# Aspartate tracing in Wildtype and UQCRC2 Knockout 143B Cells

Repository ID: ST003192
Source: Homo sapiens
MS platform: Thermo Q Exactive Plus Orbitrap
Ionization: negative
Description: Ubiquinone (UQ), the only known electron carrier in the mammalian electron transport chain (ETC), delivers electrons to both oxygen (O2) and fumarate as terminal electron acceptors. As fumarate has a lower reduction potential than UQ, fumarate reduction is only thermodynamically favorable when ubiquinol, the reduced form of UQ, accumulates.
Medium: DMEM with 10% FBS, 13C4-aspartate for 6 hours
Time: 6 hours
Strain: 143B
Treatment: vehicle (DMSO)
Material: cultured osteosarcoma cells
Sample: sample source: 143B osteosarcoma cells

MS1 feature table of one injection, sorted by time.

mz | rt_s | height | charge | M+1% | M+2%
233.924 | 472 | 2.4e4 | - | - | -
140.034 | 472 | 2.3e4 | - | - | -
285.045 | 472 | 1.8e5 | - | - | -
312.908 | 472 | 5.8e4 | 1 | 31 | 35
286.912 | 473 | 9.1e4 | - | - | -
209.933 | 473 | 5.2e4 | - | - | -
258.921 | 473 | 4.4e4 | - | - | -
154.927 | 473 | 4.0e4 | - | - | -
284.049 | 473 | 4.0e4 | - | - | -
130.888 | 473 | 3.6e4 | - | - | -
193.815 | 473 | 3.4e4 | - | - | -
358.125 | 473 | 3.3e4 | - | - | -
188.100 | 473 | 3.0e4 | - | - | -
112.922 | 473 | 2.9e4 | - | - | -
330.919 | 473 | 2.6e4 | - | - | -
363.022 | 473 | 4.2e4 | - | - | -
435.119 | 473 | 2.5e4 | - | - | -
211.973 | 475 | 8.5e4 | - | - | -
213.970 | 475 | 8.0e4 | - | - | -
175.996 | 475 | 7.9e4 | - | - | -
161.055 | 475 | 6.2e4 | - | - | -
162.957 | 475 | 4.0e4 | - | - | -
236.105 | 475 | 4.0e4 | - | - | -
96.921 | 475 | 4.0e4 | - | - | -
207.067 | 475 | 4.0e4 | - | - | -
262.996 | 475 | 3.3e4 | - | - | -
369.120 | 475 | 3.3e4 | - | - | -
360.087 | 475 | 2.8e4 | 1 | 23 | -
664.117 | 475 | 1.7e5 | 1 | 24 | 7
273.120 | 475 | 1.5e5 | 1 | 12 | -
246.921 | 475 | 1.5e5 | - | - | -
238.127 | 475 | 6.2e4 | - | - | -
280.103 | 475 | 5.7e4 | - | - | -
409.986 | 475 | 2.4e4 | - | - | -
176.008 | 476 | 1.2e5 | - | - | -
248.918 | 476 | 1.1e5 | - | - | -
417.179 | 476 | 7.8e4 | - | - | -
326.064 | 476 | 7.6e4 | - | - | -
354.072 | 476 | 7.3e4 | 1 | 12 | -
350.031 | 476 | 5.9e4 | - | - | -
232.093 | 476 | 5.6e4 | - | - | -
503.160 | 476 | 5.0e4 | - | - | -
210.944 | 476 | 4.8e4 | - | - | -
308.116 | 476 | 4.5e4 | - | - | -
114.030 | 476 | 4.5e4 | - | - | -
177.993 | 476 | 3.4e4 | - | - | -
561.118 | 476 | 2.9e4 | - | - | -
242.103 | 476 | 2.8e4 | - | - | -
665.092 | 476 | 2.7e4 | - | - | -
323.037 | 476 | 2.4e4 | - | - | -
428.215 | 476 | 9.8e4 | 1 | 21 | -
245.114 | 476 | 9.7e4 | 1 | 11 | -
297.052 | 476 | 3.6e4 | - | - | -
667.089 | 476 | 3.0e4 | - | - | -
552.157 | 476 | 2.5e4 | - | - | -
154.868 | 478 | 1.6e5 | - | - | -
295.055 | 478 | 1.0e5 | - | - | -
202.082 | 478 | 7.1e4 | - | - | -
111.007 | 478 | 5.7e4 | - | - | -
187.060 | 478 | 5.6e4 | - | - | -
364.118 | 478 | 4.9e4 | - | - | -
352.027 | 478 | 4.3e4 | - | - | -
291.091 | 478 | 4.1e4 | - | - | -
252.066 | 478 | 3.8e4 | - | - | -
156.865 | 478 | 3.5e4 | - | - | -
259.105 | 478 | 3.4e4 | - | - | -
227.092 | 478 | 3.3e4 | - | - | -
173.045 | 478 | 3.2e4 | - | - | -
330.165 | 478 | 3.0e4 | - | - | -
241.072 | 478 | 2.6e4 | - | - | -
330.003 | 478 | 2.4e4 | - | - | -
184.061 | 478 | 2.3e4 | - | - | -
132.055 | 479 | 1.9e5 | - | - | -
107.035 | 479 | 1.7e5 | - | - | -
158.045 | 479 | 9.8e4 | - | - | -
164.835 | 479 | 7.6e4 | - | - | -
121.051 | 479 | 7.5e4 | - | - | -
130.040 | 479 | 7.3e4 | - | - | -
175.071 | 479 | 6.3e4 | - | - | -
134.035 | 479 | 5.6e4 | - | - | -
118.040 | 479 | 5.0e4 | - | - | -
189.076 | 479 | 4.9e4 | - | - | -
213.072 | 479 | 4.6e4 | - | - | -
864.237 | 479 | 4.4e4 | - | - | -
147.066 | 479 | 3.8e4 | - | - | -
91.029 | 479 | 3.7e4 | - | - | -
124.050 | 479 | 3.4e4 | - | - | -
226.108 | 479 | 3.3e4 | - | - | -
186.077 | 479 | 3.2e4 | - | - | -
201.076 | 479 | 3.1e4 | - | - | -
469.076 | 479 | 3.0e4 | - | - | -
211.133 | 479 | 2.8e4 | - | - | -
162.066 | 479 | 2.7e4 | - | - | -
250.112 | 479 | 2.4e4 | - | - | -
428.109 | 479 | 3.5e4 | - | - | -
623.107 | 479 | 2.8e4 | - | - | -
625.104 | 479 | 2.5e4 | - | - | -
245.077 | 479 | 2.3e4 | - | - | -
288.120 | 480 | 1.7e5 | 1 | 18 | -
176.055 | 480 | 1.4e5 | - | - | -
293.175 | 480 | 1.4e5 | - | - | -
209.947 | 480 | 1.3e5 | - | - | -
245.094 | 480 | 1.1e5 | - | - | -
239.077 | 480 | 9.1e4 | - | - | -
83.024 | 480 | 7.5e4 | - | - | -
332.998 | 480 | 7.3e4 | - | - | -
118.045 | 480 | 7.2e4 | - | - | -
170.045 | 480 | 6.6e4 | - | - | -
215.055 | 480 | 6.3e4 | - | - | -
248.071 | 480 | 4.1e4 | - | - | -
347.103 | 480 | 3.9e4 | - | - | -
213.939 | 480 | 3.7e4 | - | - | -
331.072 | 480 | 3.1e4 | - | - | -
124.893 | 480 | 3.0e4 | - | - | -
249.109 | 481 | 2.0e5 | - | - | -
277.051 | 481 | 1.5e5 | - | - | -
607.134 | 481 | 1.4e5 | - | - | -
609.131 | 481 | 1.0e5 | 1 | 19 | -
419.176 | 481 | 2.9e4 | - | - | -
405.162 | 481 | 2.4e4 | - | - | -
226.048 | 482 | 1.7e5 | 1 | 11 | -
302.101 | 482 | 1.1e5 | - | - | -
550.178 | 482 | 1.0e5 | - | - | -
328.168 | 482 | 6.9e4 | 1 | 20 | -
118.044 | 482 | 5.7e4 | - | - | -
149.044 | 482 | 5.2e4 | - | - | -
178.006 | 482 | 4.3e4 | - | - | -
242.089 | 482 | 4.2e4 | - | - | -
116.034 | 482 | 3.5e4 | - | - | -
866.234 | 482 | 3.4e4 | - | - | -
244.098 | 482 | 3.4e4 | - | - | -
228.064 | 482 | 3.2e4 | - | - | -
317.111 | 482 | 2.4e4 | - | - | -
245.923 | 483 | 2.1e5 | - | - | -
806.278 | 483 | 1.7e5 | 1 | 25 | 39
152.995 | 483 | 1.4e5 | - | - | -
194.048 | 483 | 8.2e4 | - | - | -
119.034 | 483 | 6.5e4 | - | - | -
131.045 | 483 | 5.0e4 | - | - | -
188.067 | 483 | 3.9e4 | - | - | -
215.128 | 483 | 3.6e4 | - | - | -
213.016 | 483 | 3.5e4 | - | - | -
305.104 | 484 | 2.6e4 | - | - | -
247.920 | 485 | 1.9e5 | - | - | -
551.172 | 485 | 1.9e5 | 1 | 17 | -
211.083 | 485 | 1.6e5 | - | - | -
298.114 | 485 | 1.2e5 | - | - | -
306.100 | 485 | 8.9e4 | - | - | -
375.153 | 485 | 7.8e4 | - | - | -
180.858 | 485 | 7.7e4 | - | - | -
211.943 | 485 | 6.9e4 | - | - | -
119.047 | 485 | 6.6e4 | - | - | -
177.859 | 485 | 5.6e4 | - | - | -
176.858 | 485 | 3.3e4 | - | - | -
608.137 | 485 | 3.1e4 | - | - | -
268.076 | 485 | 2.7e4 | - | - | -
403.194 | 486 | 5.1e4 | 1 | 23 | -
125.000 | 486 | 4.7e4 | - | - | -
336.021 | 486 | 3.8e4 | - | - | -
243.077 | 486 | 3.7e4 | - | - | -
217.082 | 486 | 3.6e4 | - | - | -
127.039 | 486 | 3.3e4 | - | - | -
319.091 | 486 | 3.1e4 | - | - | -
249.916 | 486 | 7.9e4 | - | - | -
458.225 | 486 | 2.8e4 | - | - | -
680.244 | 488 | 6.5e4 | 1 | 29 | -
174.860 | 488 | 5.5e4 | - | - | -
118.091 | 488 | 3.3e4 | - | - | -
200.805 | 488 | 3.1e4 | - | - | -
108.900 | 488 | 2.6e4 | - | - | -
366.004 | 488 | 2.5e4 | - | - | -
217.037 | 489 | 9.8e4 | - | - | -
118.054 | 489 | 7.2e4 | - | - | -
178.858 | 489 | 5.5e4 | - | - | -
162.076 | 489 | 4.9e4 | - | - | -
338.019 | 489 | 3.5e4 | - | - | -
215.018 | 489 | 3.3e4 | - | - | -
682.243 | 489 | 2.7e4 | - | - | -
168.831 | 490 | 1.3e5 | - | - | -
127.050 | 490 | 1.1e5 | - | - | -
198.953 | 490 | 8.4e4 | - | - | -
145.050 | 490 | 7.8e4 | - | - | -
166.038 | 490 | 4.7e4 | - | - | -
96.921 | 490 | 4.1e4 | - | - | -
166.027 | 490 | 3.8e4 | - | - | -
247.060 | 490 | 3.8e4 | - | - | -
218.077 | 490 | 3.2e4 | - | - | -
144.065 | 490 | 3.2e4 | - | - | -
603.158 | 491 | 2.4e4 | - | - | -
94.924 | 492 | 2.1e5 | - | - | -
130.888 | 492 | 8.1e4 | - | - | -
919.205 | 492 | 7.5e4 | - | - | -
425.146 | 492 | 7.5e4 | 1 | 12 | -
209.933 | 492 | 5.9e4 | - | - | -
93.044 | 492 | 5.3e4 | - | - | -
137.034 | 492 | 5.2e4 | - | - | -
159.844 | 492 | 4.6e4 | - | - | -
211.001 | 492 | 4.0e4 | - | - | -
318.042 | 492 | 3.7e4 | - | - | -
110.898 | 492 | 3.0e4 | - | - | -
